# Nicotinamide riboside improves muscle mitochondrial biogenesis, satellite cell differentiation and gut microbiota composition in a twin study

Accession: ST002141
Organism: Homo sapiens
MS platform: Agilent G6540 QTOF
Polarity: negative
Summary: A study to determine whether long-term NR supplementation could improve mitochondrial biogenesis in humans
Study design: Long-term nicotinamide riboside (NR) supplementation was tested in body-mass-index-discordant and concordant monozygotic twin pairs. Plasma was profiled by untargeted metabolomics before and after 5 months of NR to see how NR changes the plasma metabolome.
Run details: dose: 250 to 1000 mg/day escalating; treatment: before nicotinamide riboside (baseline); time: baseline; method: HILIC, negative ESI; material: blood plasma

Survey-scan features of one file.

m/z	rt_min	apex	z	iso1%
780.997	0.21	8.1e2	-	-
480.993	0.22	1.2e3	-	-
388.990	0.22	1.1e3	-	-
502.992	0.22	1.1e3	-	-
320.997	0.22	9.4e2	-	-
855.004	0.22	8.1e2	-	-
246.999	0.23	8.4e2	-	-
833.008	0.23	8.2e2	-	-
578.988	0.24	1.1e3	-	-
672.999	0.24	1.0e3	-	-
827.006	0.24	9.9e2	-	-
671.007	0.24	8.4e2	-	-
995.014	0.24	8.2e2	-	-
781.006	0.25	9.6e2	-	-
771.002	0.25	8.2e2	-	-
281.003	0.25	8.2e2	-	-
589.005	0.26	1.2e3	-	-
366.996	0.26	1.1e3	-	-
764.997	0.26	8.5e2	-	-
540.993	0.27	1.1e3	-	-
973.015	0.27	9.3e2	-	-
564.995	0.29	1.1e3	-	-
334.990	0.29	1.1e3	-	-
686.998	0.29	9.7e2	-	-
310.991	0.29	9.6e2	-	-
899.003	0.29	8.7e2	-	-
334.996	0.30	1.1e3	-	-
460.994	0.30	1.1e3	-	-
463.000	0.30	9.8e2	-	-
829.004	0.30	8.9e2	-	-
834.995	0.30	8.3e2	-	-
909.008	0.31	9.2e2	-	-
570.990	0.31	8.5e2	-	-
486.993	0.32	1.2e3	-	-
382.997	0.32	1.2e3	-	-
560.992	0.32	9.6e2	-	-
845.012	0.32	8.6e2	-	-
604.994	0.33	9.4e2	-	-
252.988	0.33	8.1e2	-	-
342.993	0.34	1.1e3	-	-
286.992	0.35	9.1e2	-	-
320.998	0.36	1.2e3	-	-
485.000	0.36	1.2e3	-	-
250.994	0.36	1.2e3	-	-
797.002	0.36	1.0e3	-	-
240.992	0.36	9.3e2	-	-
364.989	0.36	8.3e2	-	-
495.003	0.37	1.2e3	-	-
499.001	0.37	1.2e3	-	-
780.995	0.37	8.4e2	-	-
372.997	0.40	1.2e3	-	-
804.999	0.41	8.3e2	-	-
695.004	0.42	1.0e3	-	-
612.992	0.42	1.0e3	-	-
789.004	0.43	1.1e3	-	-
328.996	0.43	8.3e2	-	-
841.007	0.44	1.2e3	-	-
785.007	0.44	1.1e3	-	-
833.006	0.44	1.1e3	-	-
799.004	0.44	9.7e2	-	-
961.005	0.44	8.4e2	-	-
707.004	0.45	1.3e3	-	-
557.002	0.45	1.3e3	-	-
460.998	0.45	1.3e3	-	-
717.002	0.45	1.2e3	-	-
713.005	0.45	1.2e3	-	-
691.003	0.45	1.2e3	-	-
777.004	0.45	1.2e3	-	-
849.011	0.45	1.1e3	-	-
270.984	0.45	1.1e3	-	-
819.006	0.45	1.1e3	-	-
894.998	0.45	1.1e3	-	-
907.014	0.45	1.0e3	-	-
911.008	0.45	1.0e3	-	-
975.009	0.45	9.4e2	-	-
865.008	0.45	9.1e2	-	-
693.006	0.46	1.2e3	-	-
242.989	0.46	1.2e3	-	-
607.001	0.46	1.2e3	-	-
236.997	0.46	1.1e3	-	-
831.005	0.46	1.1e3	-	-
923.010	0.46	1.1e3	-	-
330.992	0.46	1.1e3	-	-
881.010	0.46	1.1e3	-	-
847.006	0.46	1.1e3	-	-
875.002	0.46	1.0e3	-	-
805.010	0.46	1.0e3	-	-
854.999	0.46	1.0e3	-	-
883.009	0.46	1.0e3	-	-
909.010	0.46	1.0e3	-	-
859.009	0.46	9.9e2	-	-
919.012	0.46	9.7e2	-	-
939.000	0.46	9.4e2	-	-
921.010	0.46	9.1e2	-	-
979.007	0.46	8.3e2	-	-
673.002	0.47	1.3e3	-	-
711.004	0.47	1.3e3	-	-
761.004	0.47	1.2e3	-	-
330.999	0.47	1.2e3	-	-
743.004	0.47	1.2e3	-	-
252.991	0.47	1.2e3	-	-
410.997	0.47	1.2e3	-	-
278.990	0.47	1.2e3	-	-
248.996	0.47	1.2e3	-	-
837.007	0.47	1.1e3	-	-
983.011	0.47	9.8e2	-	-
889.004	0.47	9.5e2	-	-
927.012	0.47	9.3e2	-	-
728.999	0.47	9.2e2	-	-
857.014	0.47	9.2e2	-	-
959.009	0.47	9.2e2	-	-
957.000	0.47	9.1e2	-	-
917.014	0.47	9.0e2	-	-
999.013	0.47	8.9e2	-	-
913.004	0.47	8.7e2	-	-
1013.014	0.47	8.4e2	-	-
901.004	0.47	8.2e2	-	-
991.010	0.47	8.2e2	-	-
795.001	0.48	1.2e3	-	-
328.991	0.48	1.2e3	-	-
284.992	0.48	1.2e3	-	-
224.997	0.48	1.2e3	-	-
657.001	0.48	1.2e3	-	-
168.990	0.48	1.2e3	-	-
442.997	0.48	1.2e3	-	-
773.006	0.48	1.2e3	-	-
692.997	0.48	1.2e3	-	-
839.005	0.48	1.1e3	-	-
801.010	0.48	1.1e3	-	-
811.009	0.48	1.1e3	-	-
827.006	0.48	1.0e3	-	-
765.002	0.48	1.0e3	-	-
753.004	0.48	9.9e2	-	-
857.005	0.48	9.8e2	-	-
861.003	0.48	9.7e2	-	-
1031.008	0.48	9.5e2	-	-
933.016	0.48	9.2e2	-	-
905.005	0.48	9.0e2	-	-
1009.013	0.48	8.4e2	-	-
783.007	0.49	1.1e3	-	-
797.012	0.49	1.1e3	-	-
851.005	0.49	1.1e3	-	-
791.012	0.49	1.0e3	-	-
823.008	0.49	1.0e3	-	-
733.010	0.49	1.0e3	-	-
931.012	0.49	8.5e2	-	-
392.993	0.50	1.3e3	-	-
442.994	0.50	1.2e3	-	-
664.005	0.50	8.5e2	-	-
739.005	0.51	1.0e3	-	-
925.011	0.51	9.1e2	-	-
877.009	0.51	9.1e2	-	-
848.995	0.51	8.2e2	-	-
404.996	0.52	1.2e3	-	-
675.006	0.52	1.2e3	-	-
236.980	0.52	1.1e3	-	-
332.995	0.52	1.1e3	-	-
1039.014	0.52	8.2e2	-	-
973.016	0.52	8.1e2	-	-
816.999	0.53	9.9e2	-	-
586.996	0.54	1.2e3	-	-
805.001	0.54	9.7e2	-	-
362.998	0.54	9.6e2	-	-
1108.014	0.54	8.3e2	-	-
659.000	0.55	1.2e3	-	-
727.005	0.55	1.0e3	-	-
989.006	0.55	8.6e2	-	-
593.008	0.56	1.2e3	-	-
867.003	0.56	1.1e3	-	-
815.003	0.56	9.3e2	-	-
919.006	0.56	9.0e2	-	-
771.008	0.57	1.1e3	-	-
796.998	0.57	9.6e2	-	-
824.998	0.57	8.2e2	-	-
256.987	0.59	1.3e3	-	-
478.993	0.59	1.2e3	-	-
310.994	0.59	8.3e2	-	-
252.985	0.59	8.3e2	-	-
716.996	0.60	9.6e2	-	-
721.000	0.61	9.9e2	-	-
317.000	0.62	9.5e2	-	-
903.009	0.62	8.4e2	-	-
969.011	0.62	8.0e2	-	-
498.995	0.63	1.2e3	-	-
574.993	0.63	1.0e3	-	-
741.001	0.63	9.7e2	-	-
328.987	0.63	9.5e2	-	-
691.004	0.64	1.1e3	-	-
843.003	0.64	9.0e2	-	-
223.000	0.64	8.1e2	-	-
254.989	0.65	1.3e3	-	-
414.994	0.65	1.2e3	-	-
660.995	0.65	1.1e3	-	-
292.987	0.65	1.1e3	-	-
655.005	0.65	1.1e3	-	-
242.990	0.65	1.1e3	-	-
857.002	0.65	1.0e3	-	-
791.009	0.65	9.3e2	-	-
859.011	0.65	9.2e2	-	-
247.000	0.65	9.2e2	-	-
